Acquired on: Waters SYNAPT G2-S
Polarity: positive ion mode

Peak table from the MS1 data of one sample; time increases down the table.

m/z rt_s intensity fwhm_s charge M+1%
196.060 444 7.3e2 8 - -
147.112 444 6.9e2 6 - -
738.377 444 6.5e2 12 - -
292.102 445 1.6e3 9 1 23
331.161 445 1.0e3 21 - -
408.149 445 7.0e2 5 1 29
212.091 445 6.5e2 5 - -
289.090 445 6.4e2 20 - -
316.175 446 2.7e3 7 - -
393.168 446 1.5e3 5 - -
276.119 446 1.1e3 4 - -
197.080 446 8.2e2 7 - -
197.043 446 5.9e2 7 - -
137.059 446 5.8e2 6 - -
174.076 446 5.0e2 5 - -
626.311 447 1.4e3 9 1 48
121.028 447 5.5e2 11 - -
377.144 448 1.1e3 5 - -
134.096 448 7.6e2 7 - -
190.017 448 7.1e2 6 - -
239.139 449 7.7e2 5 - -
267.662 449 6.7e2 8 - -
267.723 449 6.3e2 14 - -
110.096 449 6.2e2 18 - -
267.521 449 5.9e2 9 - -
267.704 449 5.7e2 9 - -
249.123 450 2.6e3 12 - -
154.086 450 2.2e3 20 1 9
267.699 450 1.4e3 4 - -
179.118 450 1.0e3 19 - -
128.107 450 9.9e2 26 - -
267.652 450 9.8e2 7 - -
180.101 450 9.6e2 20 - -
267.680 450 7.7e2 9 - -
267.668 450 7.3e2 16 - -
267.564 450 7.3e2 4 - -
260.124 450 6.5e2 18 - -
267.731 450 5.2e2 6 - -
267.489 450 5.0e2 8 - -
533.258 451 2.0e3 6 1 43
289.115 451 9.2e2 6 - -
267.692 451 7.1e2 17 - -
267.592 451 6.5e2 16 - -
221.129 451 6.2e2 6 - -
267.644 451 5.9e2 12 - -
267.543 451 5.8e2 6 - -
267.710 451 5.7e2 9 - -
272.043 451 5.6e2 10 - -
162.091 451 4.8e2 8 - -
164.106 452 7.6e2 9 - -
267.604 452 6.1e2 16 - -
336.107 454 1.5e3 8 - -
302.160 454 9.3e2 7 - -
256.092 454 9.3e2 10 - -
159.076 454 7.0e2 5 - -
442.098 454 5.8e2 6 - -
707.220 455 2.5e3 11 1 26
343.123 455 2.4e3 7 1 17
327.155 455 2.1e3 7 - -
160.075 455 1.4e3 6 - -
685.237 455 1.2e3 6 1 23
723.193 455 7.8e2 7 - -
386.164 455 7.7e2 5 - -
227.091 455 7.2e2 6 - -
177.102 455 6.9e2 7 - -
812.441 455 6.1e2 5 - -
192.032 455 5.3e2 22 - -
296.160 456 2.7e3 6 1 14
174.076 456 1.0e3 8 - -
128.071 456 7.7e2 9 - -
368.153 456 5.7e2 11 - -
340.159 456 5.4e2 12 - -
702.268 456 5.2e2 8 - -
304.150 457 1.6e3 8 - -
276.118 457 1.4e3 6 1 22
284.159 457 6.0e2 11 - -
238.108 457 5.8e2 13 - -
240.134 457 5.7e2 13 - -
379.151 457 5.6e2 10 - -
256.118 458 1.3e3 8 - -
208.028 458 1.3e3 5 - -
138.973 458 1.1e3 7 - -
185.056 458 1.1e3 5 - -
234.097 458 9.0e2 11 - -
190.017 458 8.9e2 4 - -
168.029 458 8.7e2 4 - -
370.149 458 6.7e2 8 - -
267.164 458 6.6e2 5 - -
269.114 458 5.8e2 9 - -
264.124 458 5.5e2 9 - -
126.021 458 5.3e2 11 - -
259.139 458 5.3e2 16 - -
170.092 459 1.5e3 12 - -
124.087 459 1.5e3 17 - -
383.203 459 1.1e3 9 - -
213.123 459 1.1e3 16 - -
268.118 459 9.9e2 7 - -
259.141 459 8.7e2 12 - -
474.163 459 7.5e2 9 - -
114.066 459 6.3e2 13 - -
